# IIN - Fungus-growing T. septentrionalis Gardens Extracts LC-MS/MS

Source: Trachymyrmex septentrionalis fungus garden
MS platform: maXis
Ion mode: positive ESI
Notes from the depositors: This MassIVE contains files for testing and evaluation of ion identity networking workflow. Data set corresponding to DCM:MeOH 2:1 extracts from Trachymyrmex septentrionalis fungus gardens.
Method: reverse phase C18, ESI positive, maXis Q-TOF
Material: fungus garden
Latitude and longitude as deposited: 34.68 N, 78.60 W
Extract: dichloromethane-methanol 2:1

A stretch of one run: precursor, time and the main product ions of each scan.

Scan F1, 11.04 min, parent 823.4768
125.1333,13
132.9648,8
198.9759,7
245.0046,11
322.1242,12
391.2570,8
400.7641,10
447.3247,9
480.3379,8
658.3574,13
785.5262,7
788.0787,11
820.6158,12
823.4807,100

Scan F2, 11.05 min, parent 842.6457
149.1314,12
390.0346,10
506.1939,11
578.9775,11
678.4404,10
705.0266,12
728.4185,10
728.5246,10
729.4933,21
807.7167,11
825.6027,14
828.4653,12
840.6149,33
842.6447,100

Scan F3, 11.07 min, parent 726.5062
120.9664,100
137.0701,93
164.0066,86
195.0054,57
196.0920,48
234.1217,57
427.2143,58
429.2700,76
563.5111,56
585.4791,49
683.4477,69
685.4433,80
705.8691,55
706.8381,54

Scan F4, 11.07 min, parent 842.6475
292.9671,10
325.2585,10
504.4693,12
562.3578,12
593.5317,11
598.4232,12
616.3654,11
730.5365,13
774.5541,10
781.0015,12
840.5826,11
840.6210,10
840.6562,20
842.6471,100

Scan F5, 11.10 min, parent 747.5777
125.0843,28
195.0033,47
314.1271,22
447.0262,22
492.2345,33
604.4867,25
604.5176,29
633.4421,25
635.4559,36
659.2689,30
743.5776,28
745.3995,24
745.4720,72
745.5545,100

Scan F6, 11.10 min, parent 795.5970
123.1223,20
153.0508,23
155.9957,22
173.0855,18
177.0658,19
195.0174,30
210.9726,18
347.1367,18
445.2489,20
483.2855,31
725.5353,34
787.0678,18
793.5353,18
795.6061,100

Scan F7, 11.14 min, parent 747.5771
185.9935,37
195.0098,47
219.0617,33
302.1548,28
449.2009,40
477.2343,30
521.2986,39
604.5270,33
613.6069,29
633.4503,52
635.4383,87
636.4549,28
745.4749,55
745.5554,100

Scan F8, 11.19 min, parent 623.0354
161.1479,25
245.9368,24
291.9302,24
351.9458,38
353.9596,26
416.0149,31
456.0162,40
477.9877,100
478.9806,48
539.9892,89
540.9573,27
557.9775,23
558.0276,34
621.4575,33

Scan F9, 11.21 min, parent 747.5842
109.1028,19
167.9953,31
195.0041,25
400.9219,18
521.2994,20
523.3171,21
633.4459,22
635.4514,83
637.4556,30
725.8505,22
740.0085,18
745.4596,23
745.5569,100
745.7587,24

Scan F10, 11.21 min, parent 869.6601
135.0724,17
163.1414,11
226.9441,10
406.9909,11
499.1942,11
537.3060,11
561.1436,9
601.4968,13
633.4343,11
752.4913,13
802.5338,10
802.5646,10
826.9273,13
869.6639,100

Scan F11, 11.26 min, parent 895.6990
115.9636,15
125.0606,12
142.9420,10
485.1291,10
709.5799,11
725.4662,17
725.5193,17
762.4571,9
775.4424,11
827.5011,11
833.7334,10
834.0559,12
893.2922,12
895.6868,100

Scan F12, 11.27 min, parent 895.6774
238.9879,3
239.1651,4
285.2694,3
435.2037,4
453.0209,3
481.2330,3
548.1210,3
669.5108,3
725.5816,6
769.4565,3
784.4382,3
837.7339,3
857.5285,3
895.6706,100

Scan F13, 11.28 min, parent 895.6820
135.1203,87
195.0208,100
223.1690,94
226.9668,94
281.1446,92
297.1545,91
310.2374,74
391.0665,76
393.3115,74
541.4464,76
577.4700,100
612.0648,82
663.3766,81
891.6265,94

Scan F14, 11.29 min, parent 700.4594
115.0859,20
137.0668,100
182.9816,17
188.9987,19
249.1760,18
347.2209,24
364.3085,16
563.5262,18
589.4351,19
589.4769,46
646.1531,18
657.5396,20
686.5063,32
698.4101,21

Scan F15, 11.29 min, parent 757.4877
120.9710,10
121.1031,10
137.1411,13
164.0085,27
165.0053,17
166.1612,11
195.0044,100
197.0016,11
248.9911,10
448.9048,11
613.5171,12
614.4683,15
754.6912,10
755.5163,11

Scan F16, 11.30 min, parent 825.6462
157.9948,48
162.9923,53
226.9547,48
226.9755,62
341.0443,40
346.1849,44
427.2552,42
471.3404,48
674.2982,45
686.5711,43
718.5576,64
821.9077,45
823.2194,100
823.5014,48

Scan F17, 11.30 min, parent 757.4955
120.9712,37
146.0168,21
172.0456,23
175.9364,17
194.9897,100
195.0091,76
196.0202,18
234.1243,17
314.3040,18
340.3488,25
362.2330,15
587.5355,26
617.4973,19
617.5767,23

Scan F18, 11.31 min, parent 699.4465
116.0933,34
137.0642,100
138.0769,30
252.0525,32
361.1937,33
397.3085,30
407.2820,46
577.5143,38
589.4802,41
600.4991,29
640.4335,30
685.5251,37
686.5146,36
697.3680,34

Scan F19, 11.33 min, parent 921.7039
101.0624,8
274.9633,5
301.0027,6
354.9851,6
443.0411,4
674.9776,6
681.2404,6
695.2260,4
751.0145,6
752.5099,4
833.9589,5
917.4244,7
919.2737,8
921.7099,100

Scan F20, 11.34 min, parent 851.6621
107.0900,12
308.8806,9
309.2550,8
437.2047,8
498.2439,8
560.4184,8
713.3303,8
725.4957,9
727.3681,9
848.6460,9
849.5513,14
849.6578,13
850.0596,9
851.6627,100

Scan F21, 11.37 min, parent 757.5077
184.0744,10
195.0040,100
196.0060,14
233.2082,9
271.0887,9
563.5012,10
585.4783,12
591.5433,11
711.4957,14
753.5900,9
754.5349,10
754.5906,10
755.5250,9
757.5038,18

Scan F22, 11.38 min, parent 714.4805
124.1227,44
136.0625,45
164.0088,95
195.0037,50
232.0480,47
257.2224,48
311.3155,57
321.2538,47
322.9732,61
354.3324,49
647.4262,48
710.5742,49
711.4611,64
711.5342,100

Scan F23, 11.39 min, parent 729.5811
137.0714,26
148.9811,21
266.9721,18
319.2541,18
563.5094,22
564.4821,19
586.4964,20
591.5327,24
685.4482,20
726.1659,18
726.5609,46
727.1761,24
727.4767,26
729.5703,100

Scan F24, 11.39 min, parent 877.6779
117.0897,5
237.1970,4
252.8031,5
310.2909,5
368.1968,6
655.0107,4
710.9645,6
731.5786,6
735.6936,5
809.6219,5
817.1335,6
874.1496,6
876.1635,7
877.6909,100

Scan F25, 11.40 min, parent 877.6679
190.0424,4
253.2022,3
288.0714,3
307.0702,4
325.0763,4
539.3707,5
563.8361,4
706.4299,4
809.6247,7
810.5801,4
810.6260,6
811.5763,4
875.9508,3
877.6603,100

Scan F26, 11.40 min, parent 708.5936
115.0876,100
116.0746,21
375.3038,46
394.2909,26
411.3248,72
412.3187,27
429.3333,51
430.3376,31
449.2104,28
705.4531,50
705.5099,30
705.5620,32
706.4497,27
708.5964,41

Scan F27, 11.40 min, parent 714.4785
130.1315,58
137.0725,63
203.1844,100
215.0551,58
219.1808,53
227.1075,90
251.1066,54
322.3487,76
413.2070,59
461.2049,78
523.4892,52
577.5311,54
614.5215,54
665.5692,51

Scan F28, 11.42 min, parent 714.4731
123.1529,66
163.1505,84
173.1320,56
178.1109,61
179.0792,61
183.0740,79
225.0869,96
227.1106,97
265.1205,88
353.3229,58
430.2637,67
442.2725,58
503.4252,58
712.6686,100

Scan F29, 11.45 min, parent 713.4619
119.0196,12
121.0971,11
167.9953,13
187.0766,12
199.1204,9
205.1614,8
213.0462,8
217.1675,8
219.2066,8
224.8199,10
225.0810,7
446.2726,9
710.5288,7
713.4612,100

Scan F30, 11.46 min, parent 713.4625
106.9613,64
137.1352,64
159.1165,100
219.1757,68
225.0536,67
301.1465,68
375.3435,67
441.2291,68
599.5289,81
697.5840,65
709.6252,66
710.5199,85
711.4800,68
711.5161,68

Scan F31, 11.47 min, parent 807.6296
112.1156,7
198.9744,5
203.1696,5
310.2807,7
347.0798,4
515.1511,5
534.8615,4
594.3977,4
639.4055,4
725.5379,4
739.4284,5
740.5132,4
803.4776,4
807.6324,100

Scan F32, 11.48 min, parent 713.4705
109.1011,11
120.9631,12
137.0677,13
251.1060,21
283.2478,10
588.5316,12
674.4436,13
709.4980,11
709.5466,13
710.3968,11
710.5610,20
711.4521,15
711.5786,14
713.4642,100

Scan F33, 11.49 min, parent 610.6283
158.9378,10
167.9709,12
281.3083,39
282.2822,91
283.2744,20
299.3083,41
309.3308,56
310.3202,100
311.3187,27
327.3350,23
561.3571,12
565.5549,19
565.6021,43
566.6039,12

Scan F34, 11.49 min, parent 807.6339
113.1060,6
157.1308,6
158.9669,6
209.0113,6
380.1696,6
383.2795,6
458.2687,6
587.5648,8
588.5534,5
589.0468,6
739.6085,6
804.2662,6
804.6100,7
807.6369,100

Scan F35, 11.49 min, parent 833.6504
140.9734,5
268.9423,7
294.9592,7
302.9867,6
449.1984,6
527.1870,6
587.5745,7
624.2985,9
625.2465,6
702.9702,7
727.4059,6
797.6304,7
806.6847,6
833.6440,100

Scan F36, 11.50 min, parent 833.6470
132.9985,54
151.0919,58
193.0859,63
268.9995,54
280.2841,54
309.3004,93
423.2935,60
473.1589,54
573.4958,54
643.0867,54
697.5327,100
701.0469,51
764.1985,54
830.5662,78

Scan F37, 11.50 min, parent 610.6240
281.3038,45
282.2416,25
282.2852,100
282.3427,18
283.2843,21
299.3080,55
300.3056,22
309.3252,49
310.2746,15
310.3132,96
327.3132,30
327.3407,33
328.3485,17
565.5964,19

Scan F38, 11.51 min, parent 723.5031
129.1079,19
164.0090,27
177.0645,24
247.2130,20
427.2032,19
443.3564,21
563.5082,24
587.5469,100
588.5237,23
588.5866,25
603.5436,28
625.5478,19
721.5358,24
721.5848,19

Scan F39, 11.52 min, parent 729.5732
137.0710,100
155.0811,41
164.0177,71
195.1022,40
564.5128,41
615.5121,41
685.4482,38
725.5352,45
725.8479,43
726.5099,86
726.5534,94
726.6114,66
727.5131,47
727.5530,62

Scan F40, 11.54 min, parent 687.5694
98.9865,11
120.9681,11
134.0943,11
137.0706,60
175.0742,8
391.2949,9
395.3254,11
564.5068,14
565.5233,13
573.5031,24
577.4711,9
670.5539,13
685.4270,13
687.5632,100

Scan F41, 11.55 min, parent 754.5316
164.0065,11
195.0097,22
254.8778,10
291.2256,8
415.2258,11
473.2783,8
564.4989,15
589.5105,12
591.5286,19
711.4984,14
713.4640,100
714.4721,28
715.4715,16
752.5643,10

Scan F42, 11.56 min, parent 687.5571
137.0723,65
173.1395,11
313.2679,13
351.3290,11
372.2882,13
373.2764,17
377.3195,17
391.3052,21
564.5230,18
573.4886,18
586.4968,15
670.5195,14
685.4789,13
687.5667,100

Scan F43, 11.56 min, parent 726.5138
106.0784,43
137.0712,100
177.0634,77
217.0653,41
313.2816,40
429.2693,55
433.2159,54
455.2963,46
513.3665,47
585.4985,41
586.4910,70
615.4420,42
626.5259,41
685.4382,87

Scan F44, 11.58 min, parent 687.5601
115.0809,23
137.0713,100
386.2898,15
391.2369,15
391.2896,22
405.3455,20
507.3604,12
573.4645,30
573.4974,19
586.3852,17
587.4965,21
669.5195,22
669.5505,24
684.5786,19

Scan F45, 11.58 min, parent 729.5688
109.1101,31
120.9667,52
137.0719,69
147.0206,30
177.0623,69
313.2445,30
563.5020,33
585.5037,41
683.4544,32
725.8469,35
726.5366,44
727.4623,100
727.5344,71
727.9495,40

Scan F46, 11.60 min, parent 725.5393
101.0740,16
120.9654,39
164.0048,21
177.0644,29
187.0529,19
341.2508,19
429.2655,16
445.2271,26
514.3474,20
563.5065,37
585.5070,18
683.4493,20
685.4265,29
725.5342,100

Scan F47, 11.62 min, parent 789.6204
101.0733,18
125.0646,7
198.9796,8
397.1473,11
429.9765,9
653.0144,8
703.5483,7
725.5242,7
725.5577,10
727.5622,7
740.4190,6
786.5177,10
786.6515,7
789.6175,100

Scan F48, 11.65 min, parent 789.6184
124.9240,5
225.0245,5
248.0028,6
507.3680,5
709.3861,6
710.3856,8
717.4417,5
721.5323,5
725.5447,9
785.5182,8
786.0090,5
786.5358,11
787.7464,8
789.6280,100

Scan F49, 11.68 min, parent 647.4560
133.0998,19
147.1180,25
223.0949,17
255.0588,22
347.1851,26
348.1844,24
364.2876,17
403.2307,18
439.1795,19
441.2958,19
449.2662,18
505.3370,32
568.2752,20
647.4478,100

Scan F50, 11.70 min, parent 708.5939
95.0844,21
115.0877,100
376.3051,31
393.3105,26
411.3311,72
412.3022,37
413.2807,24
429.3244,35
430.3272,22
449.2003,42
705.4536,71
705.5971,34
706.4620,24
708.5957,73

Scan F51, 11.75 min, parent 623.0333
167.9991,21
289.9464,21
351.2959,40
351.9512,24
353.9569,20
413.9653,35
455.9850,30
457.9938,19
477.9964,50
540.0127,100
558.0010,30
558.0261,29
620.3596,39
623.0330,82

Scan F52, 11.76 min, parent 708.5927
115.0884,100
133.0990,20
365.3258,24
375.3015,24
393.3155,22
394.2931,20
411.3341,44
412.3293,24
429.3256,25
705.4442,41
705.5023,23
705.5567,20
706.4465,23
708.5988,21

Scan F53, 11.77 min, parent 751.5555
120.9670,21
579.3754,33
619.5306,17
705.5002,33
706.4806,22
709.3784,100
710.4048,34
711.3768,73
712.3034,17
712.3768,31
713.4775,40
714.4647,19
748.4816,25
749.4984,21

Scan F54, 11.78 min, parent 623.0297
151.1508,18
287.9658,17
305.2917,22
331.9530,26
393.9532,17
395.9548,16
475.9867,25
477.9797,47
495.9862,27
539.9993,100
558.0010,46
582.9847,21
619.4402,17
623.0362,83

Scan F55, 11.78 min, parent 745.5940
95.0810,12
97.0837,13
123.1152,11
135.1185,14
195.0033,31
325.1863,11
571.4835,12
579.5010,10
580.3629,10
605.4251,11
709.4036,18
742.6438,12
743.5009,13
745.5830,100

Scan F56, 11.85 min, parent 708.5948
115.0872,78
375.3043,67
394.2945,18
411.3266,100
412.3212,38
413.2777,21
414.2737,23
429.3316,37
449.2233,22
453.2048,18
705.4457,58
705.5665,26
706.4454,29
708.6010,69

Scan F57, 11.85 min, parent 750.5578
453.2152,33
514.3981,17
579.3551,85
580.3335,22
580.3640,21
619.0388,16
705.4816,100
706.4530,20
706.4982,49
709.3489,17
713.4631,21
747.5042,16
748.4162,21
748.4795,56

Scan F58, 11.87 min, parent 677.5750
109.1019,26
115.0891,100
116.0734,59
137.0712,36
141.0680,25
235.1956,25
279.2675,28
349.2855,50
367.2968,47
368.2843,39
385.3034,77
386.2857,25
403.3183,51
675.5649,60

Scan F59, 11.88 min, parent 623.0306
289.9200,12
351.9603,16
353.9574,14
393.9804,20
416.0244,11
432.9774,11
434.9630,13
455.9964,21
477.9869,15
479.0026,13
540.0091,100
558.0155,42
560.0156,12
623.0347,96

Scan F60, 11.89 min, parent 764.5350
198.9753,11
327.0777,13
453.2216,16
579.3550,20
580.3536,14
581.3694,8
705.5030,42
706.5093,27
707.5040,8
725.4682,18
725.5096,8
727.4836,100
762.4900,15
762.5226,14

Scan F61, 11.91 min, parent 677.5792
115.0884,100
116.0728,17
133.0984,11
137.0683,17
141.0644,15
349.2880,15
367.2905,9
378.3218,10
385.3070,55
395.3258,12
403.3156,15
411.3580,9
675.5609,12
677.5768,11

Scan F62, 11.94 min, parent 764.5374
120.1445,16
156.0603,17
198.9872,22
199.9707,14
253.0422,14
342.3265,19
453.2266,34
579.3575,42
603.5361,18
705.4942,61
706.5128,46
727.4769,100
762.4926,22
764.5355,27

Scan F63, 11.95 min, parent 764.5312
241.0749,11
265.2576,9
453.2198,22
579.3423,28
580.3483,29
678.9571,10
705.4457,34
705.5026,47
706.5024,22
725.4506,14
727.4071,10
727.4741,100
762.4955,27
764.5250,9

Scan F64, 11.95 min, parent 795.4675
195.0241,15
198.9356,17
500.4585,16
725.5441,38
725.5667,35
726.5224,15
727.4939,100
728.4908,72
728.5776,23
729.5163,24
751.0573,16
769.5415,16
793.5026,41
793.6354,15

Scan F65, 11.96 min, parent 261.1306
118.9680,10
156.0513,8
160.0893,9
243.1594,12
261.1285,100

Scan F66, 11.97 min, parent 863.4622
155.1471,13
158.9863,12
220.1077,11
723.5132,10
725.5517,17
727.4832,100
727.5557,15
728.4635,17
728.5072,25
729.4698,10
767.3915,10
860.6143,11
860.9215,11
861.2893,13

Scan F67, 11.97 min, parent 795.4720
117.9634,16
194.9946,29
266.1313,15
345.2249,16
484.9722,16
725.5573,76
726.5652,16
727.5044,100
728.4673,29
728.4979,25
729.5056,20
762.4219,16
793.1481,26
793.4821,15

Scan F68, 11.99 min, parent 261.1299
123.0485,7
148.0881,13
148.9750,11
157.9936,12
193.1165,18
202.8721,11
205.1602,24
217.1671,13
232.1857,13
233.9048,11
261.1329,100

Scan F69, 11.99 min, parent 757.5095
109.0937,11
119.0141,9
164.0037,18
195.0012,100
196.0058,9
387.0186,8
434.2194,11
563.4909,14
591.5183,11
613.4959,9
619.5231,17
754.5040,10
754.5710,9
755.5102,11

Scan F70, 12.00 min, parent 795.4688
307.2111,9
318.1641,9
391.0444,11
437.3574,9
539.4589,9
564.4760,9
656.4100,9
725.5045,18
726.5371,13
727.4833,100
728.4587,31
729.4893,9
729.5295,11
793.4880,17

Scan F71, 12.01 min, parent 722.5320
95.0853,45
120.9618,84
164.0232,63
453.2167,59
563.5012,83
575.5665,43
577.5093,43
579.3514,69
603.5588,100
604.5283,48
705.4846,79
705.5460,47
719.4062,43
719.5153,49

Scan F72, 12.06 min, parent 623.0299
268.9393,29
331.9518,40
351.2948,27
373.9834,31
394.0037,28
413.9904,29
415.9834,45
455.9959,32
457.9648,35
458.0031,31
477.9836,63
540.0186,100
541.0081,35
558.0261,28

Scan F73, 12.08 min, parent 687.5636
125.0718,12
137.0683,77
351.2898,12
385.2481,10
573.4901,19
586.4819,16
619.3663,10
619.5109,20
620.5341,13
652.7793,11
684.4700,9
685.4374,19
685.5305,11
687.5559,100

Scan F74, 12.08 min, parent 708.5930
115.0847,100
116.0744,51
365.3157,35
375.3023,42
393.3083,45
411.3208,82
412.3138,44
429.3295,79
430.3354,39
453.2280,66
579.3668,86
705.4346,84
705.4948,85
706.4791,67

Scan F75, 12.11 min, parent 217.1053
133.0652,8
145.0778,7
174.1021,10
176.0906,6
178.0649,6
200.1153,7
215.0878,7
217.1031,100

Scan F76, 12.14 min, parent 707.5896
115.0899,84
327.0786,42
411.3235,69
429.3372,33
437.2027,34
449.2081,54
453.2175,49
563.5026,61
564.5129,49
579.3607,47
704.5552,28
705.4418,100
705.5001,79
707.5872,95

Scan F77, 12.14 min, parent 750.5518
164.0086,20
167.9799,11
427.2172,11
453.2185,30
454.2422,10
579.3516,68
580.3597,20
581.3723,11
591.5415,12
705.4995,100
706.5205,55
707.5118,18
746.4644,10
748.4836,45

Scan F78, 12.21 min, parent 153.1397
96.0766,10
98.0810,9
109.0316,13
124.0892,10
124.1053,17
125.1071,20
135.0602,14
138.0991,19
138.1451,12
153.1401,100

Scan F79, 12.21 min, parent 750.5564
164.0073,48
453.1961,32
579.3174,27
579.3619,80
580.3159,28
580.3691,32
611.5122,30
705.3969,59
705.4929,100
706.4486,31
706.5066,93
707.4666,30
707.5440,29
748.4559,60

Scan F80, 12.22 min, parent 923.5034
176.9893,11
195.0093,11
217.1038,32
256.9595,25
325.2759,63
326.2854,20
349.0079,44
519.2759,17
575.5097,10
581.2265,26
599.2394,65
600.2488,20
905.4955,11
923.5067,100

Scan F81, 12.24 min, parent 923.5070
217.1024,29
256.9617,46
274.9715,35
325.2739,93
326.2795,18
349.0089,100
427.2143,19
501.2615,17
519.2767,30
575.5057,23
581.2254,43
599.2416,93
600.2372,24
923.5078,96

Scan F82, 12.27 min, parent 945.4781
198.9659,27
226.9483,26
278.9318,12
325.2650,13
370.9738,26
449.1954,59
450.2046,24
541.2444,46
542.2596,21
603.2048,48
604.1838,16
688.6116,18
853.4461,17
945.4748,100

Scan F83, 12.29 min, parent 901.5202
109.1062,3
123.1147,3
139.1573,3
278.9434,3
299.2608,5
325.2744,100
326.2741,20
326.3661,4
349.0038,5
361.9024,3
462.2584,6
575.5106,20
576.5182,9
577.5275,7

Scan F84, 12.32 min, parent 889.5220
128.9549,17
137.1360,14
163.1462,13
191.1885,12
311.2568,13
325.2740,32
326.2840,26
352.7453,15
563.5103,100
564.5242,73
565.4483,14
565.5731,14
598.6199,14
748.4789,13

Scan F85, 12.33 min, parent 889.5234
187.1138,9
229.0433,10
286.8383,9
313.2837,15
325.2583,9
326.2747,15
327.2845,9
357.1902,9
431.8328,9
561.5274,13
563.5051,100
564.5212,35
696.7196,9
705.5068,10

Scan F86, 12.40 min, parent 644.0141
115.0804,100
156.8852,47
190.9272,53
201.0026,53
202.8945,47
241.1508,71
306.8131,51
309.1729,48
440.9223,65
473.3221,45
513.7464,60
585.9703,55
609.0020,53
624.9993,47

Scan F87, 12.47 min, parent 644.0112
158.9918,74
181.1656,94
202.0339,97
237.1420,72
321.2720,77
349.2181,80
400.7307,72
407.1209,100
432.7358,97
435.7321,86
476.1663,78
487.5691,83
509.7239,93
622.0317,76

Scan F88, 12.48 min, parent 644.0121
139.9621,13
190.8589,16
214.9079,13
225.0066,11
240.9128,11
282.8925,13
318.8322,11
364.9681,12
460.7009,15
478.9423,12
488.4821,16
548.6739,11
601.7961,13
644.0057,100

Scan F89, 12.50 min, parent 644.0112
140.9200,8
170.9316,6
200.8638,7
209.8798,8
246.8648,13
298.9906,8
430.7404,8
466.1648,6
507.7652,7
519.6817,8
564.1382,9
600.6172,7
602.0208,7
644.0068,100

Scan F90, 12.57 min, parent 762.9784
538.0049,10
539.9946,12
602.0060,37
657.9688,8
675.9448,9
677.9639,100
678.9469,26
693.9716,14
695.9594,43
696.9816,14
705.9988,12
721.9529,88
722.9729,22
739.9593,27

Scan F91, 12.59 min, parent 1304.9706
683.9451,33
685.9209,8
701.9523,100
702.0560,7
702.9211,13
703.8723,7
703.9604,37
704.9519,7
705.9316,9
705.9875,10
711.9446,38
712.9337,9
713.9431,18
721.9435,7
